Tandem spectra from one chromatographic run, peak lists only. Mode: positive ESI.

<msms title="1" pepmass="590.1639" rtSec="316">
<productMz>590.1628 588.1647 533.1505 532.1535 531.1499 529.1541 473.1469 472.1413 409.1685 207.1039 197.1209</productMz>
<I>1.00 0.09 0.03 0.15 0.51 0.03 0.01 0.03 0.01 0.01 0.01</I>
</msms>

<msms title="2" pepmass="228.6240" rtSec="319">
<productMz>199.0752 184.1068 183.1032 182.0964 181.0872 174.0563 168.0827 167.0811 166.0763 165.0702 159.0652 147.0434 131.0713 128.0503</productMz>
<I>0.17 0.14 1.00 0.14 0.11 0.06 0.04 0.09 0.37 0.06 0.03 0.03 0.04 0.03</I>
</msms>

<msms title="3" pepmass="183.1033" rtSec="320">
<productMz>183.1021 181.0873 180.0789 168.0796 167.0790 166.0757 165.0694 156.0873 155.0841 143.0752 142.0763 141.0672 139.0556 116.0607</productMz>
<I>1.00 0.52 0.13 0.12 0.30 0.44 0.13 0.04 0.09 0.06 0.05 0.07 0.06 0.05</I>
</msms>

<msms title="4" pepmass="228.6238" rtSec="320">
<productMz>199.0742 184.1069 183.1032 182.0950 181.0894 174.0553 167.0811 166.0776 165.0713 159.0672 156.0453 147.0466 131.0694 129.0321</productMz>
<I>0.16 0.15 1.00 0.18 0.07 0.11 0.06 0.26 0.13 0.06 0.05 0.05 0.05 0.07</I>
</msms>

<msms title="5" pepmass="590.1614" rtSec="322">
<productMz>590.1631 569.2413 533.1572 532.1530 531.1472 471.2808 279.1273 267.1383 249.1134 212.1358 211.1328 207.1013 183.1082 159.1165</productMz>
<I>1.00 0.06 0.06 0.10 0.39 0.14 0.09 0.05 0.06 0.13 0.15 0.15 0.06 0.06</I>
</msms>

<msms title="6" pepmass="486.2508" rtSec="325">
<productMz>274.1441 256.1342 214.1170 213.1135 212.1071 198.0901 185.1185 164.0706 146.0603</productMz>
<I>0.10 0.03 0.14 1.00 0.07 0.08 0.03 0.02 0.07</I>
</msms>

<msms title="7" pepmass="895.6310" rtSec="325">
<productMz>485.3257 467.3134 440.3256 439.3238 421.3106 358.2821 357.2788 247.1682 221.1540 175.1494 173.1280 161.1341 136.0764 129.1023</productMz>
<I>0.16 0.18 0.05 0.09 0.10 0.29 1.00 0.07 0.07 0.06 0.06 0.08 0.12 0.14</I>
</msms>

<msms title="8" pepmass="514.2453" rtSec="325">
<productMz>512.3422 227.1263 226.1160 225.1137 224.1068 221.1529 212.1369 211.1333 197.1199 184.1004 184.0823 183.1042 175.1519 173.1346</productMz>
<I>0.07 0.05 0.17 1.00 0.11 0.05 0.08 0.54 0.20 0.06 0.08 0.41 0.07 0.06</I>
</msms>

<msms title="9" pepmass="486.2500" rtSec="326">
<productMz>274.1441 256.1341 214.1168 213.1136 212.1068 198.0896 185.1193 164.0706 146.0605</productMz>
<I>0.10 0.02 0.13 1.00 0.07 0.11 0.03 0.03 0.08</I>
</msms>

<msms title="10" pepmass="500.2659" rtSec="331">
<productMz>500.2639 498.3267 402.1896 387.1691 375.2003 374.1967 212.1385 211.1347 210.1272 199.1490 198.1240 197.1189 196.1126 187.1481</productMz>
<I>0.47 0.05 0.06 0.06 0.07 0.21 0.25 1.00 0.06 0.05 0.14 0.82 0.09 0.09</I>
</msms>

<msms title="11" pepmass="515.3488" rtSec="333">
<productMz>515.3531 513.3305 512.3350 500.3337 498.3225 497.3369 495.3091 484.3537 229.0914 212.1359 211.1346 199.1462 198.1202 197.1185</productMz>
<I>0.52 0.10 0.15 0.06 0.19 0.11 0.08 0.08 0.07 0.14 1.00 0.06 0.09 0.16</I>
</msms>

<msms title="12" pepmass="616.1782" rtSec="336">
<productMz>616.1768 614.1785 559.1702 558.1649 557.1642 556.1792 555.1694 543.1500 498.1451</productMz>
<I>1.00 0.05 0.03 0.15 0.50 0.01 0.04 0.01 0.03</I>
</msms>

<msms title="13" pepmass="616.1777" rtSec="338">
<productMz>616.1784 614.2822 614.1808 559.1600 558.1685 557.1635 556.1738 555.1682 498.1497 342.1012 243.1398 183.1112 118.0884 116.0676</productMz>
<I>1.00 0.07 0.03 0.03 0.15 0.43 0.02 0.02 0.02 0.02 0.02 0.02 0.05 0.02</I>
</msms>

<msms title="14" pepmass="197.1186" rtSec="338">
<productMz>197.1185 195.0996 183.0961 182.0947 181.0860 168.0883 167.0873 166.0739 165.0734 156.0865 155.0846 154.0758 153.0715 129.0716</productMz>
<I>1.00 0.07 0.08 0.54 0.31 0.07 0.03 0.08 0.04 0.06 0.50 0.17 0.07 0.03</I>
</msms>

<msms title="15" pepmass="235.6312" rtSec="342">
<productMz>198.1237 197.1183 196.1116 184.1060 183.1024 182.0959 181.0874 169.0881 166.0764 163.0625 162.0542 155.0849 146.0596 131.0712</productMz>
<I>0.07 0.31 0.05 0.14 1.00 0.10 0.06 0.03 0.03 0.04 0.02 0.03 0.03 0.02</I>
</msms>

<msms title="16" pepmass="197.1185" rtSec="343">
<productMz>197.1183 195.1029 183.0983 182.0941 181.0873 180.0821 168.0922 167.0843 166.0764 156.0871 155.0839 154.0778 153.0692 129.0688</productMz>
<I>1.00 0.09 0.08 0.64 0.23 0.04 0.05 0.04 0.10 0.06 0.54 0.10 0.07 0.03</I>
</msms>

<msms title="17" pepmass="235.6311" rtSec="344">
<productMz>198.1239 197.1179 196.1084 184.1055 183.1024 182.0947 181.0876 180.0813 169.0907 166.0745 164.0668 163.0630 162.0559 146.0591</productMz>
<I>0.05 0.37 0.04 0.13 1.00 0.16 0.04 0.03 0.03 0.05 0.02 0.03 0.03 0.05</I>
</msms>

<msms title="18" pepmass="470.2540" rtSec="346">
<productMz>470.2527 198.1206 197.1179 196.1123 183.1026</productMz>
<I>0.02 0.14 1.00 0.07 0.12</I>
</msms>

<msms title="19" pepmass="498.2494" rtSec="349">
<productMz>226.1163 225.1129 224.1061 184.0877 183.1027 182.0959</productMz>
<I>0.15 1.00 0.08 0.11 0.37 0.04</I>
</msms>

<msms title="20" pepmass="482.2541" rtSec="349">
<productMz>482.2537 467.2286 464.2475 277.1801 276.1746 212.1370 211.1340 210.1281 198.1216 197.1181 196.1109 109.0643</productMz>
<I>0.54 0.06 0.02 0.03 0.02 0.16 1.00 0.07 0.10 0.94 0.14 0.02</I>
</msms>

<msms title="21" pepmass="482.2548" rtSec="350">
<productMz>482.2534 467.3191 467.2322 212.1377 211.1333 211.0959 210.1308 199.1497 198.1222 197.1181 196.1113 185.1278 175.1479 149.0980</productMz>
<I>0.45 0.02 0.06 0.19 0.83 0.04 0.06 0.03 0.20 1.00 0.10 0.03 0.03 0.09</I>
</msms>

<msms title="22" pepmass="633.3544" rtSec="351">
<productMz>633.3520 631.3652 472.3453 456.3065 287.1325 274.1098 211.1377 197.1275 175.1454 164.0347 130.0843 130.0475 121.0657 120.0849</productMz>
<I>1.00 0.09 0.11 0.13 0.10 0.10 0.17 0.21 0.12 0.19 0.19 0.12 0.10 0.11</I>
</msms>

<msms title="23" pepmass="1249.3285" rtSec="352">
<productMz>500.2815 485.2370 414.1949 316.1493 300.1589 298.1378 243.1321 209.0912 205.0909 188.1113 187.1073 169.1307 138.0560 129.1025</productMz>
<I>0.07 0.17 0.10 0.29 0.10 0.30 0.11 0.21 0.10 0.14 1.00 0.08 0.08 0.10</I>
</msms>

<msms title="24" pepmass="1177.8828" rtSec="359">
<productMz>786.5942 785.5919 376.2921 375.2889 373.2726 359.2852 358.2812 357.2782 339.2681</productMz>
<I>0.04 0.09 0.04 0.14 0.03 0.03 0.26 1.00 0.06</I>
</msms>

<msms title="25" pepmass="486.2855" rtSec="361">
<productMz>486.2796 484.2691 470.2487 469.2455 213.1406 212.1372 211.1336 210.1273 198.1214 197.1180 196.1110</productMz>
<I>0.08 0.55 0.02 0.05 0.03 0.21 0.87 0.02 0.18 1.00 0.06</I>
</msms>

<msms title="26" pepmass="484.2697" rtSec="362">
<productMz>484.2696 470.2499 469.2465 212.1377 211.1337 210.1277 198.1215 197.1180 196.1117</productMz>
<I>0.84 0.02 0.07 0.18 1.00 0.04 0.15 0.95 0.06</I>
</msms>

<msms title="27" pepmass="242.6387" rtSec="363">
<productMz>212.1388 211.1342 198.1209 197.1182 196.1118 183.1017 182.0948 163.0624 98.0548</productMz>
<I>0.03 0.07 0.15 1.00 0.10 0.03 0.04 0.04 0.02</I>
</msms>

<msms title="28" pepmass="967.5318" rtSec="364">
<productMz>486.2753 485.2733 484.2694 483.2632 212.1367 211.1337 210.1274</productMz>
<I>0.04 0.33 1.00 0.07 0.08 0.56 0.05</I>
</msms>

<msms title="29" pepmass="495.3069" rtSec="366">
<productMz>495.3079 492.3355 393.3098 361.6514 294.1532 265.0965 225.1125 197.1191 184.0712 171.1208 155.1082 147.0773 119.0878 80.0528</productMz>
<I>1.00 0.06 0.05 0.06 0.06 0.05 0.08 0.13 0.10 0.07 0.08 0.05 0.05 0.05</I>
</msms>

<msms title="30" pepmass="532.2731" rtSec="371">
<productMz>532.2764 484.2722 441.2838 440.2796 212.1373 211.1340 210.1279 198.1221 197.1178 196.1111</productMz>
<I>0.02 0.03 0.03 0.13 0.17 1.00 0.08 0.03 0.29 0.06</I>
</msms>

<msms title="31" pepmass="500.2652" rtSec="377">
<productMz>500.2661 288.1591 256.1335 214.1168 213.1136 212.1068 211.1306 199.0919 198.0917 197.1181 178.0880 146.0599</productMz>
<I>0.03 0.13 0.04 0.14 1.00 0.14 0.02 0.02 0.05 0.02 0.04 0.09</I>
</msms>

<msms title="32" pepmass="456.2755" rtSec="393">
<productMz>456.2736 441.2538 212.1374 211.1334 210.1247 203.1780 201.1649 198.1212 197.1179 196.1122 183.1011 175.1458 173.1312 155.0098</productMz>
<I>0.35 0.04 0.08 0.45 0.04 0.04 0.05 0.19 1.00 0.12 0.06 0.04 0.05 0.10</I>
</msms>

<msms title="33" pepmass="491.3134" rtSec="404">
<productMz>447.2379 257.2657 256.2631 243.1662 203.1812 179.0372 155.0078 150.0589 147.1168 133.0324 120.0911 98.9865 95.0874 93.0712</productMz>
<I>0.08 0.19 1.00 0.07 0.09 0.36 0.14 0.12 0.08 0.29 0.11 0.12 0.12 0.12</I>
</msms>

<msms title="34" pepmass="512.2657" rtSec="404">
<productMz>226.1152 225.1133 224.1057 197.1197 185.0909 184.0857</productMz>
<I>0.16 1.00 0.03 0.04 0.03 0.19</I>
</msms>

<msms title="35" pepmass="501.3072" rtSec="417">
<productMz>501.3082 212.1372 211.1341 210.1258 198.1205 197.1181 196.1123 194.1154</productMz>
<I>0.22 0.17 1.00 0.05 0.11 0.68 0.08 0.02</I>
</msms>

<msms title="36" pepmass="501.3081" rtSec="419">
<productMz>501.3069 484.3442 407.3292 225.1537 212.1374 212.1109 211.1345 210.1293 198.1222 197.1184 196.1125 182.0954</productMz>
<I>0.18 0.02 0.02 0.04 0.11 0.02 0.74 0.06 0.23 1.00 0.04 0.04</I>
</msms>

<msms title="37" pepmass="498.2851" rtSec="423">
<productMz>498.2849 483.2615 212.1372 211.1336 210.1272 198.1213 197.1180 196.1115</productMz>
<I>0.37 0.02 0.18 1.00 0.04 0.07 0.48 0.03</I>
</msms>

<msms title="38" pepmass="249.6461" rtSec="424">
<productMz>212.1394 211.1342 198.1210 197.1177 196.1116 183.1017 182.0938 177.0791 146.0599</productMz>
<I>0.04 0.12 0.18 1.00 0.06 0.04 0.06 0.03 0.04</I>
</msms>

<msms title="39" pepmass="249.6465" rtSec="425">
<productMz>212.1394 211.1339 198.1214 197.1180 196.1106 183.1025 182.0951 177.0783 146.0598</productMz>
<I>0.04 0.11 0.16 1.00 0.10 0.03 0.04 0.03 0.05</I>
</msms>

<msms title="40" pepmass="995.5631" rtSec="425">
<productMz>500.2918 499.2885 498.2849 497.2799 212.1371 211.1335 210.1275</productMz>
<I>0.05 0.29 0.97 0.07 0.15 1.00 0.08</I>
</msms>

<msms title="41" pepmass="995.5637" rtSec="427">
<productMz>520.2671 500.2920 499.2884 498.2858 497.2794 212.1371 211.1338 210.1283</productMz>
<I>0.03 0.04 0.29 0.81 0.07 0.14 1.00 0.10</I>
</msms>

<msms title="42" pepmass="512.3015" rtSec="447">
<productMz>512.3017 484.2692 239.1655 225.1498 212.1362 211.1340 210.1286 198.1220 197.1181 196.1104 184.0721</productMz>
<I>0.23 0.02 0.06 0.02 0.17 1.00 0.11 0.06 0.33 0.04 0.02</I>
</msms>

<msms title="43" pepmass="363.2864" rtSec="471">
<productMz>223.0275 209.0144 191.0004 185.0112 177.0216 174.9911 170.9958 168.9948 167.0022 163.0052 157.0154 153.9923 142.9811 140.9852</productMz>
<I>0.54 0.61 0.89 0.94 0.55 0.58 0.60 0.61 0.86 0.48 0.52 0.58 0.69 1.00</I>
</msms>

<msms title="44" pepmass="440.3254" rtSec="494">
<productMz>440.3255 392.3155 351.1850 306.2855 305.2820 177.0915 176.0475 161.1341 160.0504 158.0356 149.1271 138.0624 137.0612 133.1020</productMz>
<I>1.00 0.04 0.02 0.04 0.13 0.02 0.02 0.02 0.02 0.19 0.02 0.02 0.07 0.02</I>
</msms>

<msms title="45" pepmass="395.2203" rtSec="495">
<productMz>203.0211 199.0273 191.0193 191.0019 189.0062 185.0108 181.0520 177.0042 176.9850 174.9901 173.0111 170.9942 167.0359 148.9620</productMz>
<I>0.37 0.26 0.21 0.22 0.89 0.31 0.20 0.25 0.29 1.00 0.26 0.32 0.22 0.29</I>
</msms>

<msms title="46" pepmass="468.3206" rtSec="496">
<productMz>468.3211 320.2653 319.2608 214.0946 213.0889 207.1360 197.1190 191.1077 191.0690 190.0601 183.1048 173.0575 172.0506 151.0748</productMz>
<I>1.00 0.03 0.25 0.01 0.04 0.01 0.02 0.02 0.01 0.02 0.01 0.05 0.08 0.04</I>
</msms>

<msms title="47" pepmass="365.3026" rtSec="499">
<productMz>365.3021 363.2990 350.3038 318.2259 290.2901 266.1449 247.2512 200.9480 185.0089 163.0228 149.1323 149.1068 145.0767 128.0685</productMz>
<I>1.00 0.09 0.07 0.05 0.06 0.05 0.05 0.05 0.07 0.05 0.06 0.05 0.05 0.07</I>
</msms>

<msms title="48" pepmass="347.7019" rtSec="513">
<productMz>340.6863 339.6891 332.6780 314.1700 239.1174 212.1367 211.1334 210.1258 198.1227 197.1183 196.1102 195.1069 185.1145</productMz>
<I>0.04 0.02 0.03 0.03 0.02 0.10 0.80 0.04 0.19 1.00 0.13 0.03 0.02</I>
</msms>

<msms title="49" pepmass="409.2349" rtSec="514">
<productMz>203.0204 199.0263 191.0215 191.0011 189.0056 185.0124 181.0507 177.0050 176.9853 174.9894 173.0099 170.9959 157.0187 150.9577</productMz>
<I>0.37 0.20 0.25 0.37 0.45 0.32 0.25 0.37 0.28 1.00 0.24 0.23 0.23 0.25</I>
</msms>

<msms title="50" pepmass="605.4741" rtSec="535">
<productMz>605.4739 603.4358 548.2788 386.3083 365.1706 322.2397 321.2409 308.2269 307.2240 301.0654 271.9915 245.2242 217.1880 168.1265</productMz>
<I>1.00 0.01 0.02 0.01 0.01 0.03 0.11 0.06 0.25 0.01 0.02 0.02 0.01 0.01</I>
</msms>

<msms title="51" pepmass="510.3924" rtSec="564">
<productMz>510.3965 478.5198 466.3337 387.2686 386.2677 358.2348 357.2296 354.2428 300.2333 230.1535 218.1551 217.1486 215.1264 202.1183</productMz>
<I>0.19 0.08 0.06 0.23 1.00 0.10 0.17 0.07 0.17 0.12 0.08 0.07 0.06 0.09</I>
</msms>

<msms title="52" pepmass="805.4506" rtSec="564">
<productMz>788.4323 787.4399 582.2354 501.3168 489.3087 467.3480 300.2917 300.1421 299.1375 298.1267 297.1275 285.1236 211.1328 207.1818</productMz>
<I>0.07 0.09 0.04 0.04 0.06 0.05 0.04 0.17 1.00 0.04 0.05 0.05 0.13 0.04</I>
</msms>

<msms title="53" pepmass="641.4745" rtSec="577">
<productMz>641.4741 639.4559 399.2785 381.2720 312.2616 298.2396 294.2404 266.2494 264.2589 252.2281 237.2223 235.1262 223.2102 145.0618</productMz>
<I>1.00 0.31 0.16 0.14 0.11 0.19 0.17 0.15 0.10 0.13 0.30 0.12 0.18 0.30</I>
</msms>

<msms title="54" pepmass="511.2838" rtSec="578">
<productMz>443.3320 443.3068 332.2386 282.8255 269.1042 241.9572 240.2681 223.1046 218.1522 202.1286 201.1636 189.0093 147.1167 142.9391</productMz>
<I>0.07 0.06 0.06 0.06 0.06 0.05 0.09 0.06 0.10 0.06 0.07 0.11 0.07 1.00</I>
</msms>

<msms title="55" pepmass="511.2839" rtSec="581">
<productMz>509.2270 469.3174 451.3591 366.9236 279.1445 273.0809 267.0246 230.1583 219.1588 202.1189 183.0273 142.9387 133.0929 119.0464</productMz>
<I>0.09 0.08 0.07 0.07 0.08 0.08 0.08 0.08 0.07 0.12 0.07 1.00 0.07 0.07</I>
</msms>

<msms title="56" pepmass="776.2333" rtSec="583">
<productMz>373.0823 371.1033 359.0307 356.0697 355.0672 341.0188 301.0576 300.0668 299.0627 285.0108 281.0508 225.0392 223.0623 167.0558</productMz>
<I>0.30 0.56 0.51 0.63 1.00 0.23 0.21 0.23 0.91 0.26 0.21 0.24 0.40 0.24</I>
</msms>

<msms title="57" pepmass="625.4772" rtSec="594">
<productMz>625.4704 623.4605 623.0313 622.0276 558.0121 541.0094 540.0055 477.9917 475.9929 455.9888 415.9760 413.9825 331.9540 330.2162</productMz>
<I>0.07 0.07 0.44 1.00 0.04 0.06 0.12 0.04 0.02 0.03 0.03 0.03 0.02 0.02</I>
</msms>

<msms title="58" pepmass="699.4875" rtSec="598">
<productMz>699.4897 670.4808 669.4819 554.4531 457.2712 428.2545 427.2550 413.2994 409.2444 373.2829 326.2638 308.2562 287.1938 280.2713</productMz>
<I>0.89 0.35 1.00 0.09 0.19 0.07 0.37 0.08 0.06 0.07 0.08 0.09 0.07 0.05</I>
</msms>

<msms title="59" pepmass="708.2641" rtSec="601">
<productMz>708.2568 687.2494 685.2477 671.2261 670.2411 669.2344 668.2429 667.2368 653.1974 651.2044 611.1840 435.1186 434.1207 433.1221</productMz>
<I>0.06 0.05 0.14 0.07 0.07 0.60 0.41 1.00 0.05 0.05 0.04 0.06 0.05 0.05</I>
</msms>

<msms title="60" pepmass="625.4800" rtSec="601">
<productMz>625.4766 623.4653 623.0313 622.0291 558.0145 541.0118 540.0034 478.9888 477.9887 475.9900 455.9842 413.9799 393.9732 332.2310</productMz>
<I>0.31 0.12 0.51 1.00 0.05 0.09 0.16 0.04 0.10 0.04 0.05 0.04 0.04 0.06</I>
</msms>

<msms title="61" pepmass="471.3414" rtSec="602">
<productMz>471.3417 469.3831 412.2704 411.3276 397.4430 397.3035 287.1795 265.1938 183.1014 134.0197 119.0081</productMz>
<I>1.00 0.07 0.04 0.16 0.04 0.09 0.05 0.05 0.10 0.08 0.67</I>
</msms>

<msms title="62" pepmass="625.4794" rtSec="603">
<productMz>625.4810 623.4664 623.0316 622.0287 558.0233 541.0046 540.0032 477.9935 475.9923 455.9843 393.9710 332.2299 331.9531 233.1519</productMz>
<I>0.48 0.13 0.45 1.00 0.05 0.05 0.07 0.05 0.04 0.04 0.06 0.06 0.04 0.06</I>
</msms>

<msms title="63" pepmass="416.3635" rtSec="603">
<productMz>416.3585 313.1966 191.1015 177.0913 166.0888 165.0932 153.0450 152.0773 151.0755 150.0658 149.0599 141.0579 135.0791 121.0994</productMz>
<I>0.26 0.06 0.24 0.22 0.05 0.06 0.05 0.15 1.00 0.16 0.07 0.07 0.11 0.05</I>
</msms>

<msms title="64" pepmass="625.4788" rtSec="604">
<productMz>625.4799 623.4657 623.0335 622.0300 558.0135 541.0045 540.0042 477.9895 475.9912 413.9724 393.9749 333.2370 332.2331 233.1532</productMz>
<I>0.61 0.13 0.39 1.00 0.05 0.05 0.17 0.06 0.04 0.04 0.07 0.05 0.08 0.05</I>
</msms>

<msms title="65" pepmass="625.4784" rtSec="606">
<productMz>625.4796 623.4592 623.0320 622.0287 558.0211 541.0112 540.0092 477.9938 475.9900 455.9873 393.9691 364.2268 332.2320 233.1546</productMz>
<I>0.55 0.15 0.46 1.00 0.04 0.04 0.16 0.05 0.05 0.04 0.06 0.03 0.07 0.03</I>
</msms>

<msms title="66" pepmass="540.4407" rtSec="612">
<productMz>540.4408 524.4374 523.4231 522.4243 520.5018 486.3680 485.3575 428.3813 282.2799 166.0877 161.1296 147.1198 133.0257 128.0673</productMz>
<I>1.00 0.01 0.02 0.02 0.01 0.01 0.06 0.01 0.01 0.01 0.02 0.01 0.01 0.01</I>
</msms>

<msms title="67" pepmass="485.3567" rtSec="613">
<productMz>485.3564 398.3034 397.3044 363.0687 197.1179 195.0997 134.0283 133.0247 119.0104</productMz>
<I>1.00 0.06 0.20 0.03 0.06 0.04 0.08 0.63 0.08</I>
</msms>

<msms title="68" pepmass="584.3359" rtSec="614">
<productMz>584.3365 582.5394 509.3384 508.3350 409.3193 347.0894 311.2595 310.2550 271.0898 230.0642 225.1071 176.0197 172.0757 154.0697</productMz>
<I>1.00 0.14 0.12 0.14 0.14 0.30 0.20 0.79 0.21 0.11 0.13 0.14 0.34 0.51</I>
</msms>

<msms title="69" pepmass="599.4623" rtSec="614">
<productMz>599.4641 597.4850 597.4396 585.4803 485.3550 423.2681 319.2689 209.1173 205.0131 204.0177 191.9960 190.0008 177.0234 175.9813</productMz>
<I>1.00 0.11 0.04 0.04 0.04 0.04 0.04 0.05 0.04 0.05 0.06 0.12 0.04 0.04</I>
</msms>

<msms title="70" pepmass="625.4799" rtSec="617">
<productMz>625.4793 623.4635 623.0325 622.0289 558.0190 541.0133 540.0052 478.9941 477.9912 475.9937 413.9775 393.9745 216.1382 175.1131</productMz>
<I>1.00 0.03 0.12 0.22 0.01 0.01 0.02 0.01 0.01 0.01 0.01 0.01 0.01 0.01</I>
</msms>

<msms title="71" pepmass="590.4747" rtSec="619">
<productMz>590.4749 576.4335 574.4252 533.4424 351.2508 349.3019 349.2501 348.2472 323.1416 313.0302 300.2821 226.1700 121.0658 109.1033</productMz>
<I>1.00 0.18 0.03 0.03 0.03 0.03 0.04 0.05 0.04 0.04 0.03 0.03 0.03 0.06</I>
</msms>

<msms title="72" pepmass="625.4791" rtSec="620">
<productMz>625.4805 623.4651 623.0299 622.0289 558.0137 541.0081 540.0043 477.9951 476.9957 475.9997 413.9738 393.9641 351.9560 289.9443</productMz>
<I>0.50 0.06 0.42 1.00 0.05 0.05 0.12 0.05 0.03 0.03 0.04 0.04 0.03 0.03</I>
</msms>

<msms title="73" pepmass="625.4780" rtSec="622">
<productMz>625.4798 623.4655 623.0320 622.0299 558.0163 541.0063 540.0054 477.9942 475.9953 455.9878 413.9755 393.9691 351.9599 287.9564</productMz>
<I>0.53 0.03 0.48 1.00 0.05 0.04 0.09 0.04 0.04 0.05 0.05 0.03 0.02 0.04</I>
</msms>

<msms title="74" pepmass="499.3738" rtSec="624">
<productMz>499.3730 458.1107 411.3225 363.1860 333.0234 307.0589 303.2104 211.1366 206.8923 171.0979 159.1028 148.0432 147.0377 133.0225</productMz>
<I>1.00 0.06 0.06 0.06 0.06 0.06 0.06 0.06 0.06 0.06 0.06 0.06 0.31 0.23</I>
</msms>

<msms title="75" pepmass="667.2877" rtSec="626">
<productMz>665.4943 599.2977 554.3862 501.3769 500.3741 499.3720 499.3274 412.3253 411.3243 317.2213 300.0500 175.1042 135.1357 133.0234</productMz>
<I>0.03 0.05 0.03 0.12 0.34 1.00 0.04 0.03 0.06 0.03 0.03 0.03 0.03 0.32</I>
</msms>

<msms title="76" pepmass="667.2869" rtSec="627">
<productMz>609.4919 608.3842 600.2874 599.2906 501.3924 500.3733 499.3726 413.3327 411.3257 151.0354 134.0253 133.0239</productMz>
<I>0.02 0.02 0.03 0.02 0.03 0.28 1.00 0.03 0.05 0.04 0.03 0.33</I>
</msms>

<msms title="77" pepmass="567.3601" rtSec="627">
<productMz>565.4475 564.3606 508.3178 500.3724 499.3721 417.3641 412.3958 411.3190 300.2860 298.3195 282.2794 264.2668 211.0600 133.0243</productMz>
<I>0.05 0.04 0.04 0.32 1.00 0.04 0.04 0.06 0.10 0.05 0.08 0.04 0.04 0.20</I>
</msms>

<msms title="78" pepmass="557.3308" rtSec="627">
<productMz>555.5679 504.3597 500.3737 499.3738 411.3255 390.9856 266.2781 260.9418 233.1666 209.1125 151.0336 139.0734 133.0870 133.0248</productMz>
<I>0.04 0.06 0.42 1.00 0.12 0.04 0.04 0.05 0.08 0.05 0.12 0.07 0.05 0.38</I>
</msms>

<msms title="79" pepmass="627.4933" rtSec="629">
<productMz>627.4922 625.4767 624.0594 560.5084 499.3841 332.2322 299.0659 280.2291 266.9936 233.1857 232.1345 119.0066 105.0681 95.0889</productMz>
<I>1.00 0.89 0.06 0.20 0.05 0.06 0.04 0.04 0.04 0.04 0.04 0.06 0.03 0.04</I>
</msms>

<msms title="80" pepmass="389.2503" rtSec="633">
<productMz>389.2517 387.2386 353.2604 287.1550 281.0564 275.0868 269.1294 245.1499 187.0962 139.0719</productMz>
<I>1.00 0.26 0.06 0.06 0.05 0.06 0.08 0.07 0.06 0.05</I>
</msms>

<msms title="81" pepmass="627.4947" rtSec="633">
<productMz>627.4955 625.4802 624.0365 610.4275 569.3755 299.0615 280.2591 263.2445 245.2360 232.1246 195.0400 189.0105 177.1640 125.0966</productMz>
<I>1.00 0.75 0.10 0.05 0.03 0.05 0.04 0.03 0.03 0.03 0.03 0.03 0.03 0.03</I>
</msms>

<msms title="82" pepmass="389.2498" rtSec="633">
<productMz>389.2515 387.3607 387.2442 255.0607 225.0238 215.1250 162.0451 141.0675 101.0710 97.0614</productMz>
<I>1.00 0.04 0.26 0.05 0.05 0.06 0.04 0.05 0.06 0.04</I>
</msms>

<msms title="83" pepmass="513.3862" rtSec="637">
<productMz>513.3874 498.4602 425.3277 411.3118 376.2603 360.2832 267.0242 211.0012 165.0506 148.0455 147.0778 147.0397 137.0954 80.9505</productMz>
<I>0.72 0.03 0.04 0.05 0.04 0.03 0.03 0.04 0.03 0.05 0.03 1.00 0.04 0.04</I>
</msms>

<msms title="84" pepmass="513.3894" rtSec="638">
<productMz>513.3933 412.3297 411.3198 347.1093 343.2160 324.9899 219.9404 152.0474 147.0656 147.0389 133.0271 124.1120 90.9772</productMz>
<I>1.00 0.09 0.16 0.05 0.08 0.05 0.06 0.06 0.05 0.95 0.08 0.06 0.06</I>
</msms>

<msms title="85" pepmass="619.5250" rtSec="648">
<productMz>619.5302 604.4686 558.0096 541.0094 540.0092 477.9883 475.9990 455.9860 415.9668 393.9727 351.9601 349.9704 331.9536 151.1167</productMz>
<I>0.28 0.17 0.26 0.14 1.00 0.46 0.28 0.18 0.23 0.29 0.13 0.15 0.14 0.15</I>
</msms>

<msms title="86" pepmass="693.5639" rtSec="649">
<productMz>693.5645 627.4758 535.3158 381.2300 379.3245 363.3003 354.2726 353.2635 239.2367 175.1278 165.0997 115.0338 90.9780 80.9481</productMz>
<I>1.00 0.02 0.01 0.01 0.01 0.01 0.04 0.07 0.01 0.01 0.01 0.02 0.01 0.01</I>
</msms>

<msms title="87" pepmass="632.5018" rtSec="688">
<productMz>632.5029 617.4749 617.4043 616.4651 589.4630 416.3627 323.8609 311.3019 289.0607 216.1379 203.1258 202.1371 194.0266 151.0767</productMz>
<I>1.00 0.15 0.05 0.40 0.05 0.05 0.05 0.05 0.05 0.08 0.06 0.21 0.05 0.06</I>
</msms>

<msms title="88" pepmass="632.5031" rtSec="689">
<productMz>632.5023 617.4827 616.4755 519.3819 354.2068 351.1809 338.1746 291.2312 265.2118 203.1255 202.1233 177.0951 165.0944 151.0760</productMz>
<I>1.00 0.09 0.22 0.03 0.03 0.03 0.11 0.04 0.03 0.05 0.14 0.05 0.03 0.10</I>
</msms>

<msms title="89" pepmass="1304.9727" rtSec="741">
<productMz>1304.9626 724.9918 713.9456 711.9560 705.9819 704.9622 703.9601 702.9642 701.9612 685.9561 683.9498 681.9616 622.0276</productMz>
<I>0.17 0.04 0.06 0.08 0.02 0.05 0.42 0.13 1.00 0.06 0.17 0.04 0.03</I>
</msms>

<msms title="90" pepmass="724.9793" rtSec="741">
<productMz>724.9749 713.9510 712.9609 711.9601 703.9606 702.9611 701.9612 685.9458 683.9479 681.9506 663.9532 602.0180 582.0150 560.9951</productMz>
<I>0.10 0.07 0.04 0.13 0.44 0.11 1.00 0.06 0.23 0.13 0.06 0.06 0.10 0.04</I>
</msms>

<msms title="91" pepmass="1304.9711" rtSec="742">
<productMz>1304.9761 713.9519 711.9554 704.9647 703.9594 702.9615 701.9601 685.9484 684.9578 683.9503 622.0314</productMz>
<I>0.21 0.03 0.11 0.07 0.42 0.13 1.00 0.10 0.03 0.14 0.03</I>
</msms>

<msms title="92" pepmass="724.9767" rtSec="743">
<productMz>724.9772 713.9569 711.9507 703.9641 702.9675 701.9592 685.9470 683.9562 681.9532 663.9466 661.9467 622.0254 602.0235 582.0150</productMz>
<I>0.04 0.06 0.16 0.51 0.12 1.00 0.08 0.23 0.08 0.05 0.05 0.05 0.06 0.14</I>
</msms>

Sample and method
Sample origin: Mus musculus
MS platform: impact
Method: C18 RP-UHPLC, Bruker Maxis Impact, positive ESI
Material: caecum tissue
Health: healthy
Extract: methanol-water (1:1)
Study: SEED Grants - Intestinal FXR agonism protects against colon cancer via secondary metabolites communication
